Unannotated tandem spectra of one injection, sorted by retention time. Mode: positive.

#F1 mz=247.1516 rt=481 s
mz=83.0283 | height=5 / mz=107.0314 | height=11 / mz=124.0599 | height=100 / mz=125.0625 | height=9 / mz=148.0632 | height=31 / mz=165.0919 | height=7

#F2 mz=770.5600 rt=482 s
mz=194.9858 | height=8 / mz=226.9361 | height=5 / mz=283.2503 | height=100 / mz=284.2551 | height=9 / mz=311.2841 | height=91 / mz=312.2870 | height=23 / mz=313.2917 | height=6 / mz=340.3110 | height=31 / mz=341.3113 | height=9 / mz=368.3446 | height=34 / mz=369.3491 | height=6 / mz=380.3070 | height=13 / mz=408.3394 | height=13 / mz=646.5747 | height=13 / mz=647.5669 | height=6 / mz=767.1454 | height=5 / mz=768.1517 | height=5 / mz=770.5605 | height=85

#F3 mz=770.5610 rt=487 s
mz=64.9426 | height=5 / mz=107.9394 | height=7 / mz=226.9375 | height=17 / mz=283.2501 | height=100 / mz=284.2536 | height=14 / mz=311.2832 | height=83 / mz=312.2870 | height=20 / mz=340.3126 | height=43 / mz=341.3177 | height=14 / mz=368.3464 | height=47 / mz=369.3473 | height=9 / mz=380.3083 | height=12 / mz=408.3432 | height=7 / mz=577.5165 | height=6 / mz=646.5724 | height=9 / mz=647.5785 | height=7 / mz=767.4942 | height=6 / mz=770.5598 | height=81

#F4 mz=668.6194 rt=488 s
mz=90.9461 | height=5 / mz=158.9401 | height=6 / mz=162.9758 | height=5 / mz=181.0667 | height=5 / mz=226.9366 | height=7 / mz=283.2504 | height=100 / mz=284.2534 | height=13 / mz=309.2592 | height=6 / mz=311.2842 | height=79 / mz=312.2883 | height=21 / mz=423.1804 | height=8 / mz=438.1942 | height=5 / mz=551.5024 | height=8 / mz=666.5986 | height=6 / mz=668.6229 | height=30

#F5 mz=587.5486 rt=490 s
mz=80.9161 | height=5 / mz=158.9420 | height=8 / mz=437.1923 | height=8 / mz=529.3906 | height=7 / mz=558.0262 | height=11 / mz=585.4464 | height=49 / mz=587.5479 | height=100

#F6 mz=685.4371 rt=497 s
mz=685.4368 | height=100

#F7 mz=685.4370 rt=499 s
mz=685.4366 | height=100

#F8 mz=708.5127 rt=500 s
mz=439.2008 | height=15 / mz=495.2629 | height=73 / mz=496.2657 | height=23 / mz=497.2724 | height=6 / mz=551.3270 | height=100 / mz=552.3311 | height=33 / mz=553.3307 | height=5 / mz=607.3901 | height=86 / mz=608.3950 | height=36 / mz=609.3953 | height=8 / mz=663.4562 | height=53 / mz=664.4544 | height=27 / mz=665.4639 | height=8 / mz=666.4708 | height=4

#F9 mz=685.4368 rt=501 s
mz=685.4368 | height=100

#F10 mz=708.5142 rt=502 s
mz=439.2001 | height=21 / mz=440.1980 | height=4 / mz=495.2625 | height=71 / mz=496.2675 | height=27 / mz=551.3284 | height=82 / mz=552.3309 | height=39 / mz=553.3422 | height=7 / mz=607.3897 | height=100 / mz=608.3945 | height=46 / mz=609.3987 | height=12 / mz=663.4558 | height=70 / mz=664.4594 | height=30 / mz=665.4548 | height=7

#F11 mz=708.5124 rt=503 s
mz=439.1992 | height=19 / mz=495.2628 | height=100 / mz=496.2650 | height=35 / mz=551.3271 | height=94 / mz=552.3284 | height=45 / mz=553.3315 | height=8 / mz=607.3896 | height=86 / mz=608.3934 | height=43 / mz=609.4030 | height=11 / mz=663.4531 | height=69 / mz=664.4568 | height=39 / mz=665.4615 | height=12

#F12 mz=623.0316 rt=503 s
mz=289.9314 | height=9 / mz=290.9167 | height=5 / mz=331.9469 | height=14 / mz=333.9391 | height=7 / mz=351.9503 | height=8 / mz=393.9626 | height=24 / mz=395.9601 | height=5 / mz=413.9693 | height=13 / mz=415.9650 | height=13 / mz=455.9836 | height=20 / mz=457.9788 | height=8 / mz=475.9903 | height=19 / mz=477.9864 | height=46 / mz=478.9828 | height=5 / mz=540.0049 | height=100 / mz=541.0083 | height=9 / mz=558.0149 | height=40 / mz=623.0295 | height=96

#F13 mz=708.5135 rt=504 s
mz=439.1972 | height=16 / mz=440.1995 | height=6 / mz=495.2630 | height=75 / mz=496.2678 | height=21 / mz=551.3262 | height=88 / mz=552.3320 | height=41 / mz=553.3311 | height=8 / mz=607.3915 | height=100 / mz=608.3947 | height=39 / mz=609.3969 | height=7 / mz=663.4525 | height=59 / mz=664.4577 | height=41 / mz=665.4610 | height=7

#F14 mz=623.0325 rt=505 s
mz=269.9238 | height=5 / mz=289.9324 | height=7 / mz=331.9469 | height=7 / mz=351.9510 | height=9 / mz=352.9388 | height=5 / mz=353.9473 | height=6 / mz=393.9612 | height=17 / mz=413.9682 | height=13 / mz=415.9617 | height=8 / mz=455.9844 | height=17 / mz=457.9784 | height=6 / mz=475.9887 | height=20 / mz=477.9858 | height=45 / mz=495.9974 | height=6 / mz=540.0039 | height=90 / mz=541.0069 | height=8 / mz=558.0154 | height=32 / mz=623.0307 | height=100

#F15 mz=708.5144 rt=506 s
mz=439.1985 | height=19 / mz=440.2014 | height=7 / mz=495.2633 | height=91 / mz=496.2669 | height=28 / mz=497.2696 | height=6 / mz=551.3273 | height=100 / mz=552.3301 | height=48 / mz=553.3347 | height=8 / mz=607.3909 | height=89 / mz=608.3925 | height=37 / mz=609.3955 | height=9 / mz=663.4536 | height=67 / mz=664.4597 | height=40 / mz=665.4658 | height=7

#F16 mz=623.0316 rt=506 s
mz=269.9222 | height=4 / mz=329.9462 | height=4 / mz=331.9456 | height=10 / mz=351.9492 | height=6 / mz=352.9397 | height=4 / mz=353.9481 | height=5 / mz=393.9648 | height=22 / mz=413.9696 | height=18 / mz=415.9655 | height=19 / mz=455.9865 | height=20 / mz=457.9840 | height=7 / mz=475.9881 | height=21 / mz=477.9863 | height=37 / mz=540.0037 | height=100 / mz=541.0031 | height=9 / mz=558.0160 | height=30 / mz=623.0310 | height=95

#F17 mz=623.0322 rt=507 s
mz=268.9717 | height=5 / mz=289.9305 | height=6 / mz=290.9142 | height=5 / mz=291.9275 | height=7 / mz=331.9463 | height=14 / mz=351.9510 | height=5 / mz=353.9461 | height=5 / mz=393.9638 | height=20 / mz=413.9711 | height=13 / mz=415.9655 | height=14 / mz=455.9838 | height=17 / mz=457.9767 | height=7 / mz=475.9873 | height=23 / mz=477.9837 | height=35 / mz=540.0032 | height=100 / mz=541.0087 | height=7 / mz=558.0135 | height=35 / mz=623.0319 | height=84

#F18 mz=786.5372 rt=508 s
mz=105.0408 | height=14 / mz=122.0695 | height=24 / mz=124.0604 | height=100 / mz=125.0598 | height=7 / mz=226.9346 | height=7 / mz=440.1980 | height=5 / mz=495.2621 | height=26 / mz=496.2570 | height=11 / mz=551.3270 | height=43 / mz=552.3342 | height=15 / mz=607.3925 | height=27 / mz=608.3932 | height=15 / mz=663.4550 | height=20 / mz=664.4557 | height=7

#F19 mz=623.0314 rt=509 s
mz=125.9646 | height=5 / mz=287.9331 | height=5 / mz=289.9345 | height=5 / mz=331.9443 | height=14 / mz=351.9505 | height=6 / mz=353.9453 | height=5 / mz=393.9661 | height=22 / mz=413.9699 | height=19 / mz=415.9681 | height=17 / mz=455.9817 | height=23 / mz=457.9767 | height=6 / mz=475.9904 | height=29 / mz=477.9843 | height=43 / mz=478.9788 | height=5 / mz=540.0042 | height=100 / mz=541.0068 | height=7 / mz=558.0144 | height=36 / mz=623.0311 | height=89

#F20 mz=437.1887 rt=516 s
mz=90.9459 | height=8 / mz=229.1376 | height=6 / mz=379.2099 | height=5 / mz=435.2588 | height=7 / mz=437.1854 | height=100

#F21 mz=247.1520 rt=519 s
mz=107.0316 | height=10 / mz=124.0609 | height=100 / mz=125.0637 | height=11 / mz=148.0635 | height=20 / mz=165.0917 | height=7

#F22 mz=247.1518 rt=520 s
mz=107.0322 | height=11 / mz=124.0604 | height=100 / mz=125.0637 | height=5 / mz=148.0628 | height=27 / mz=165.0926 | height=8

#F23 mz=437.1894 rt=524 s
mz=123.0148 | height=5 / mz=229.1418 | height=6 / mz=251.0710 | height=6 / mz=435.2126 | height=15 / mz=437.1884 | height=100

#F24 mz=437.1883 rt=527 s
mz=90.9457 | height=11 / mz=267.1048 | height=7 / mz=389.2049 | height=5 / mz=435.2066 | height=6 / mz=435.2682 | height=12 / mz=437.1885 | height=100

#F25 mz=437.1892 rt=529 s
mz=158.9390 | height=5 / mz=162.9741 | height=7 / mz=209.0609 | height=5 / mz=237.0945 | height=7 / mz=435.2162 | height=6 / mz=435.2669 | height=12 / mz=437.1891 | height=100

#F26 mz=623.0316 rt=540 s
mz=90.9450 | height=6 / mz=158.9431 | height=9 / mz=226.9338 | height=7 / mz=329.9463 | height=7 / mz=331.9438 | height=17 / mz=351.9514 | height=8 / mz=393.9613 | height=20 / mz=413.9735 | height=18 / mz=415.9695 | height=17 / mz=455.9825 | height=21 / mz=457.9789 | height=8 / mz=475.9898 | height=23 / mz=477.9876 | height=35 / mz=540.0036 | height=100 / mz=541.0042 | height=8 / mz=558.0149 | height=38 / mz=620.7052 | height=10 / mz=623.0334 | height=92

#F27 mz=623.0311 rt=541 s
mz=269.9276 | height=5 / mz=287.9346 | height=5 / mz=289.9316 | height=11 / mz=291.9278 | height=7 / mz=331.9438 | height=13 / mz=351.9500 | height=6 / mz=353.9466 | height=6 / mz=393.9664 | height=16 / mz=395.9579 | height=7 / mz=413.9700 | height=12 / mz=415.9673 | height=13 / mz=455.9826 | height=18 / mz=475.9880 | height=22 / mz=477.9878 | height=36 / mz=540.0037 | height=100 / mz=541.0071 | height=10 / mz=558.0142 | height=30 / mz=623.0330 | height=85

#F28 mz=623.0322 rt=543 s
mz=269.9236 | height=6 / mz=289.9297 | height=6 / mz=290.9153 | height=5 / mz=331.9449 | height=9 / mz=351.9510 | height=11 / mz=393.9645 | height=20 / mz=413.9720 | height=15 / mz=415.9657 | height=9 / mz=455.9805 | height=17 / mz=457.9738 | height=6 / mz=475.9898 | height=15 / mz=477.9862 | height=33 / mz=540.0042 | height=100 / mz=541.0065 | height=11 / mz=558.0157 | height=34 / mz=559.0201 | height=6 / mz=620.7145 | height=6 / mz=623.0302 | height=84

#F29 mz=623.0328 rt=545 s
mz=289.9318 | height=8 / mz=331.9426 | height=10 / mz=333.9371 | height=5 / mz=351.9545 | height=10 / mz=373.9529 | height=5 / mz=393.9648 | height=20 / mz=395.9605 | height=5 / mz=413.9738 | height=14 / mz=415.9622 | height=8 / mz=455.9820 | height=21 / mz=457.9782 | height=6 / mz=475.9898 | height=20 / mz=477.9862 | height=38 / mz=540.0031 | height=100 / mz=541.0059 | height=11 / mz=558.0160 | height=33 / mz=559.0210 | height=5 / mz=623.0326 | height=89

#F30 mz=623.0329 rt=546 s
mz=289.9320 | height=6 / mz=290.9149 | height=8 / mz=291.9267 | height=5 / mz=331.9435 | height=14 / mz=333.9402 | height=5 / mz=351.9518 | height=8 / mz=353.9461 | height=5 / mz=393.9642 | height=23 / mz=413.9708 | height=15 / mz=415.9651 | height=13 / mz=455.9854 | height=22 / mz=457.9813 | height=6 / mz=475.9897 | height=21 / mz=477.9863 | height=46 / mz=540.0038 | height=100 / mz=541.0031 | height=7 / mz=558.0153 | height=35 / mz=623.0334 | height=83

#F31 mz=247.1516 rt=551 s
mz=107.0320 | height=10 / mz=124.0604 | height=100 / mz=125.0635 | height=6 / mz=148.0635 | height=26 / mz=165.0917 | height=5

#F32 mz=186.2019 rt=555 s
mz=74.0636 | height=6 / mz=115.0276 | height=4 / mz=162.9689 | height=4 / mz=169.0511 | height=3 / mz=183.0648 | height=4 / mz=184.0742 | height=11 / mz=186.2021 | height=100

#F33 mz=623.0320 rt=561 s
mz=289.9305 | height=8 / mz=290.9163 | height=5 / mz=331.9440 | height=14 / mz=351.9512 | height=8 / mz=353.9464 | height=5 / mz=373.9579 | height=5 / mz=393.9646 | height=24 / mz=395.9602 | height=5 / mz=413.9700 | height=16 / mz=415.9681 | height=14 / mz=455.9823 | height=21 / mz=457.9780 | height=7 / mz=475.9899 | height=22 / mz=477.9849 | height=42 / mz=540.0033 | height=100 / mz=541.0059 | height=10 / mz=558.0143 | height=34 / mz=623.0306 | height=82

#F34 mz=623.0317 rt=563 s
mz=125.9650 | height=4 / mz=289.9316 | height=8 / mz=331.9439 | height=12 / mz=351.9511 | height=9 / mz=353.9493 | height=5 / mz=393.9637 | height=21 / mz=395.9626 | height=5 / mz=413.9720 | height=16 / mz=415.9666 | height=13 / mz=455.9825 | height=19 / mz=457.9781 | height=6 / mz=475.9890 | height=20 / mz=477.9854 | height=39 / mz=478.9832 | height=4 / mz=540.0040 | height=100 / mz=541.0088 | height=9 / mz=558.0151 | height=33 / mz=623.0314 | height=78

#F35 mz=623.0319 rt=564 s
mz=269.9225 | height=5 / mz=289.9327 | height=6 / mz=290.9158 | height=5 / mz=331.9439 | height=12 / mz=351.9512 | height=10 / mz=353.9468 | height=5 / mz=393.9638 | height=21 / mz=413.9702 | height=14 / mz=415.9674 | height=16 / mz=455.9826 | height=22 / mz=457.9782 | height=6 / mz=475.9909 | height=24 / mz=477.9851 | height=41 / mz=540.0042 | height=100 / mz=541.0075 | height=11 / mz=558.0151 | height=32 / mz=623.0316 | height=96

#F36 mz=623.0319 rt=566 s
mz=269.9242 | height=5 / mz=287.9353 | height=6 / mz=289.9302 | height=7 / mz=331.9439 | height=11 / mz=351.9517 | height=8 / mz=353.9460 | height=4 / mz=373.9580 | height=5 / mz=393.9633 | height=22 / mz=413.9701 | height=13 / mz=415.9662 | height=13 / mz=455.9823 | height=21 / mz=457.9783 | height=6 / mz=475.9891 | height=22 / mz=477.9859 | height=35 / mz=540.0038 | height=100 / mz=541.0090 | height=9 / mz=558.0150 | height=30 / mz=623.0313 | height=84

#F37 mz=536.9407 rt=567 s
mz=70.0311 | height=25 / mz=84.0505 | height=12 / mz=86.0653 | height=12 / mz=120.0539 | height=22 / mz=129.0764 | height=32 / mz=130.0805 | height=10 / mz=136.0506 | height=11 / mz=166.0609 | height=13 / mz=169.1127 | height=42 / mz=183.1335 | height=10 / mz=197.1110 | height=16 / mz=217.1156 | height=9 / mz=226.1371 | height=25 / mz=263.1248 | height=100 / mz=264.1271 | height=21 / mz=371.1959 | height=10 / mz=372.1523 | height=9 / mz=389.1779 | height=12

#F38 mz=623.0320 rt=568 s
mz=269.9233 | height=6 / mz=287.9346 | height=5 / mz=289.9318 | height=8 / mz=290.9154 | height=5 / mz=331.9446 | height=12 / mz=351.9504 | height=8 / mz=353.9469 | height=5 / mz=393.9636 | height=25 / mz=413.9723 | height=13 / mz=415.9656 | height=15 / mz=455.9835 | height=20 / mz=457.9788 | height=7 / mz=475.9905 | height=22 / mz=477.9855 | height=43 / mz=540.0042 | height=100 / mz=541.0035 | height=10 / mz=558.0148 | height=33 / mz=623.0315 | height=92

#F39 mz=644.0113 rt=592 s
mz=86.0277 | height=5 / mz=115.0589 | height=6 / mz=127.0619 | height=10 / mz=129.0751 | height=19 / mz=143.0570 | height=6 / mz=155.0580 | height=8 / mz=171.0558 | height=4 / mz=211.1266 | height=10 / mz=212.1249 | height=4 / mz=540.2565 | height=4 / mz=572.2615 | height=5 / mz=622.0287 | height=11 / mz=644.0113 | height=100

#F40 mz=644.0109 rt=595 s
mz=129.0748 | height=10 / mz=150.9837 | height=6 / mz=155.0554 | height=6 / mz=197.1086 | height=5 / mz=197.9776 | height=7 / mz=212.1318 | height=6 / mz=256.9521 | height=5 / mz=622.0289 | height=6 / mz=644.0093 | height=100

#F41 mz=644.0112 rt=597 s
mz=86.0282 | height=4 / mz=622.0286 | height=12 / mz=644.0113 | height=100

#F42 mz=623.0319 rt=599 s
mz=289.9312 | height=6 / mz=331.9442 | height=12 / mz=351.9512 | height=8 / mz=353.9471 | height=4 / mz=393.9633 | height=19 / mz=413.9724 | height=13 / mz=415.9671 | height=14 / mz=455.9818 | height=19 / mz=457.9799 | height=6 / mz=475.9897 | height=21 / mz=477.9854 | height=39 / mz=540.0045 | height=98 / mz=541.0068 | height=11 / mz=558.0154 | height=31 / mz=623.0318 | height=100

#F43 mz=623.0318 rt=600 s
mz=287.9344 | height=5 / mz=289.9304 | height=6 / mz=291.9264 | height=4 / mz=331.9436 | height=12 / mz=351.9510 | height=8 / mz=353.9472 | height=5 / mz=373.9576 | height=5 / mz=393.9621 | height=23 / mz=413.9706 | height=14 / mz=415.9667 | height=13 / mz=455.9832 | height=19 / mz=457.9781 | height=6 / mz=475.9901 | height=22 / mz=477.9853 | height=36 / mz=540.0037 | height=100 / mz=541.0067 | height=10 / mz=558.0151 | height=31 / mz=623.0311 | height=91

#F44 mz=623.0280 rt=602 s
mz=269.9227 | height=5 / mz=287.9335 | height=4 / mz=289.9291 | height=6 / mz=331.9425 | height=11 / mz=333.9367 | height=4 / mz=351.9490 | height=8 / mz=353.9449 | height=4 / mz=393.9610 | height=20 / mz=413.9685 | height=14 / mz=415.9641 | height=14 / mz=455.9800 | height=18 / mz=457.9765 | height=6 / mz=475.9871 | height=22 / mz=477.9828 | height=37 / mz=540.0009 | height=100 / mz=541.0023 | height=10 / mz=558.0114 | height=32 / mz=623.0276 | height=99

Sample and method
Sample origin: Staphylococcus sp.
Instrument: impact HD
This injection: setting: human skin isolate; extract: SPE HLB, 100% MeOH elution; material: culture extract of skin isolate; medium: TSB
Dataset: Human Skin Microbiome Isolates
